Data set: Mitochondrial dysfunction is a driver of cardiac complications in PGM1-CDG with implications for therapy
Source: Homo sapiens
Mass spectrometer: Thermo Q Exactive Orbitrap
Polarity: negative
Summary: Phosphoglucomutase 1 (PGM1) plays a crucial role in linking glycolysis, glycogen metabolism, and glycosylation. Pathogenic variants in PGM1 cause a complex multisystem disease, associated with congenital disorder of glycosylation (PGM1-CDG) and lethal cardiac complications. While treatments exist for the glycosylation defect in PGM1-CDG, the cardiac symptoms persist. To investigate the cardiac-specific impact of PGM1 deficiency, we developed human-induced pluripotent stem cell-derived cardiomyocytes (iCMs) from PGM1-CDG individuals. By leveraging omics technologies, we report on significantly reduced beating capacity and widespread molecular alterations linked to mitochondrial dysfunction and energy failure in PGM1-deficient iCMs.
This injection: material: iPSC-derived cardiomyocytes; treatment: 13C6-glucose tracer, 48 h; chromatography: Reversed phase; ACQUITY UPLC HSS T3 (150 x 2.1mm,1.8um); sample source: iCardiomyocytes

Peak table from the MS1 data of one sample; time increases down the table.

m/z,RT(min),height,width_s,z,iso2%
96.970,6.33,2.6e6,118,-,-
149.056,6.34,1.1e7,4,-,-
132.030,6.34,4.4e6,4,-,-
150.059,6.35,8.4e6,4,-,-
128.035,6.35,3.5e6,4,-,-
151.063,6.35,2.9e6,4,-,-
102.056,6.35,2.8e6,11,-,-
130.042,6.35,1.9e6,4,-,-
103.059,6.35,1.6e6,11,-,-
141.017,6.38,1.0e7,2,-,-
128.035,6.39,5.4e6,2,-,-
130.042,6.39,3.3e6,2,-,-
141.017,6.40,8.4e6,12,-,-
247.977,6.40,9.3e5,3,-,-
130.042,6.44,4.3e6,3,-,-
132.049,6.45,1.2e6,6,-,-
146.043,6.45,8.2e5,5,-,-
131.045,6.46,2.5e6,7,-,-
354.029,6.46,5.6e5,19,-,-
129.039,6.47,2.5e6,6,-,-
245.971,6.47,2.4e6,14,1,-
104.063,6.47,1.7e6,21,-,-
247.977,6.47,1.5e6,12,-,-
183.971,6.47,1.1e6,12,-,-
194.906,6.47,7.4e5,56,-,-
185.977,6.47,7.0e5,12,-,-
191.020,6.47,6.9e5,19,-,-
248.981,6.47,6.5e5,12,-,-
353.025,6.47,5.4e5,19,-,-
133.052,6.47,4.8e5,13,-,-
102.056,6.48,6.2e6,8,-,-
318.090,6.48,9.6e5,19,-,-
128.035,6.50,9.6e6,2,-,-
103.059,6.50,3.6e6,20,-,-
295.105,6.50,6.1e5,12,-,-
212.075,6.51,9.7e6,92,-,-
129.039,6.51,2.7e6,2,-,-
317.087,6.51,1.5e6,19,-,-
315.080,6.51,1.1e6,20,-,-
319.093,6.51,9.4e5,19,-,-
352.022,6.51,7.6e5,20,-,-
316.083,6.51,6.1e5,18,-,-
105.066,6.51,6.0e5,19,-,-
320.097,6.51,6.0e5,19,-,-
201.981,6.51,5.7e5,13,-,-
129.039,6.56,2.1e6,11,-,-
350.015,6.56,6.4e5,20,-,-
146.049,6.57,7.1e5,12,-,-
103.031,6.57,6.0e5,22,-,-
119.035,6.58,5.2e6,13,-,-
98.025,6.58,9.2e5,31,-,-
119.035,6.62,4.1e6,2,-,-
134.037,6.63,2.1e6,6,-,-
149.056,6.64,1.7e7,3,-,-
115.921,6.64,3.2e6,20,-,-
141.017,6.65,9.6e6,6,-,-
132.030,6.65,7.0e6,8,-,-
151.063,6.65,4.1e6,3,-,-
262.984,6.65,1.5e6,53,-,-
261.986,6.65,1.4e6,37,1,-
228.049,6.65,1.1e6,40,-,-
263.993,6.65,8.7e5,42,-,-
119.035,6.66,5.1e6,3,-,-
168.028,6.67,1.5e6,36,-,-
264.991,6.67,1.1e6,20,-,-
117.019,6.67,8.7e5,36,-,-
134.037,6.68,3.0e6,3,-,-
230.055,6.68,7.4e5,35,-,-
263.982,6.68,5.0e5,34,-,-
141.017,6.69,1.1e7,4,-,-
151.062,6.69,3.0e6,4,-,-
119.035,6.70,4.7e6,5,-,-
170.035,6.71,9.1e5,40,-,-
141.017,6.75,1.3e7,5,-,-
135.040,6.78,3.7e6,7,-,-
115.921,6.93,3.3e6,15,-,-
250.975,6.94,6.0e5,24,-,-
146.046,6.96,9.0e6,4,-,-
249.978,6.96,7.0e5,35,-,-
90.047,6.96,5.0e5,20,-,-
133.034,6.98,8.6e6,2,1,-
88.040,6.98,1.2e6,21,-,-
148.053,6.99,4.6e6,8,-,-
247.971,6.99,1.4e6,23,-,-
287.049,6.99,6.7e5,16,-,-
216.040,6.99,5.9e5,24,-,-
289.056,6.99,5.2e5,15,-,-
89.044,6.99,5.1e5,20,-,-
134.037,7.00,1.4e7,15,-,-
115.004,7.00,5.3e5,25,-,-
133.034,7.01,9.9e6,11,1,-
135.040,7.01,7.8e6,13,-,-
136.044,7.01,2.2e6,21,-,-
214.033,7.01,1.7e6,26,-,-
249.966,7.01,5.1e5,23,1,16
141.017,7.02,1.6e7,4,-,-
176.093,7.02,5.1e5,281,-,-
221.945,7.03,5.6e5,23,-,-
248.969,7.05,1.7e6,24,-,-
236.015,7.05,5.8e5,27,-,-
119.035,7.07,5.7e6,23,-,-
114.056,7.07,2.3e6,239,-,-
141.017,7.09,1.7e7,2,-,-
220.960,7.17,1.3e6,93,-,-
280.176,7.17,8.0e5,112,-,-
98.061,7.17,5.6e5,160,-,-
115.921,7.24,4.5e6,19,-,-
302.963,7.25,1.0e6,78,-,-
174.955,7.26,7.5e5,94,-,-
132.030,7.27,9.2e6,2,-,-
177.968,7.36,1.4e6,89,-,-
303.960,7.40,1.5e6,70,-,-
271.940,7.41,4.0e6,77,-,-
156.103,7.41,3.6e6,142,-,-
221.958,7.42,2.2e6,90,-,-
140.986,7.44,6.5e5,88,-,-
184.896,7.46,6.0e5,71,-,-
353.942,7.46,5.7e5,67,-,-
270.942,7.51,7.7e5,84,-,-
87.045,7.54,3.3e6,153,-,-
119.035,7.56,5.9e6,30,-,-
115.921,7.56,5.5e6,20,-,-
127.001,7.56,4.0e6,81,-,-
306.192,7.56,5.5e5,193,-,-
96.970,7.60,8.3e6,41,-,-
155.002,7.61,8.8e6,43,-,-
140.108,7.62,2.2e6,203,-,-
115.921,7.64,6.1e6,3,1,-
237.971,7.74,5.6e5,103,-,-
236.976,7.75,1.5e6,88,-,-
147.020,7.75,9.9e5,138,-,-
115.921,7.76,6.5e6,10,-,-
354.176,7.77,5.3e5,139,-,-
318.973,7.78,1.8e6,74,-,-
116.930,7.82,7.0e5,2,-,-
85.030,7.82,5.7e5,238,-,-
186.885,7.83,5.6e5,72,-,-
318.979,7.84,5.7e5,70,-,-
236.971,7.87,1.3e7,72,-,-
273.038,7.87,8.8e5,33,-,-
207.952,7.87,8.2e5,99,-,-
158.119,7.88,5.7e6,49,-,-
212.910,7.88,1.2e6,80,-,-
175.962,7.88,6.6e5,81,-,-
115.921,7.90,6.6e6,4,-,-
213.908,7.90,2.3e6,76,-,-
487.100,7.92,8.0e5,14,1,-
547.121,7.93,2.7e6,17,-,-
158.119,7.95,6.0e6,5,-,-
290.953,7.96,9.6e5,70,-,-
115.921,7.97,6.3e6,2,-,-
262.166,7.98,1.5e6,125,-,-
208.950,8.03,4.9e6,71,1,-
174.114,8.03,1.1e6,88,-,-
170.057,8.03,7.3e5,27,-,-
236.971,8.04,1.3e7,7,1,1
317.976,8.04,6.6e6,72,-,-
218.140,8.04,2.2e6,104,1,-
280.168,8.04,6.1e5,59,-,-
130.087,8.04,4.9e5,71,-,-
119.035,8.06,6.0e6,13,-,-
322.186,8.07,2.2e6,193,-,-
158.119,8.08,6.6e6,10,-,-
121.030,8.08,4.0e6,99,-,-
160.893,8.08,5.8e5,81,-,-
240.968,8.08,4.8e5,94,-,-
445.053,8.09,3.3e6,14,1,-
240.871,8.09,7.8e5,63,-,-
401.130,8.09,5.3e5,67,-,-
238.870,8.09,5.2e5,63,-,-
305.022,8.11,5.9e5,62,-,-
115.921,8.12,8.6e6,12,-,-
103.040,8.12,8.2e6,55,-,-
94.981,8.12,1.9e6,75,-,-
99.926,8.12,1.4e6,115,-,-
134.047,8.12,9.9e5,107,-,-
172.958,8.12,8.4e5,69,-,-
171.028,8.12,5.4e5,60,-,-
316.978,8.13,4.8e6,76,1,-
238.969,8.13,1.9e6,104,-,-
399.979,8.13,1.1e6,66,-,-
398.981,8.13,9.5e5,67,-,-
118.927,8.13,9.5e5,99,-,-
335.078,8.13,7.3e5,57,1,-
222.015,8.13,6.4e5,67,-,-
159.894,8.13,6.3e5,69,-,-
159.122,8.13,6.1e5,38,-,-
155.002,8.14,1.0e7,28,1,2
223.020,8.14,2.8e6,64,-,-
299.005,8.14,7.0e5,70,-,-
295.911,8.14,6.9e5,68,-,-
219.979,8.14,6.2e5,59,-,-
156.991,8.15,1.2e6,75,-,-
89.024,8.16,2.4e6,76,-,-
240.121,8.16,6.9e5,59,-,-
237.871,8.16,5.1e5,58,-,-
236.971,8.17,1.3e7,19,-,-
96.970,8.17,1.1e7,34,-,-
217.003,8.17,4.4e6,64,1,-
117.929,8.17,3.6e6,82,-,-
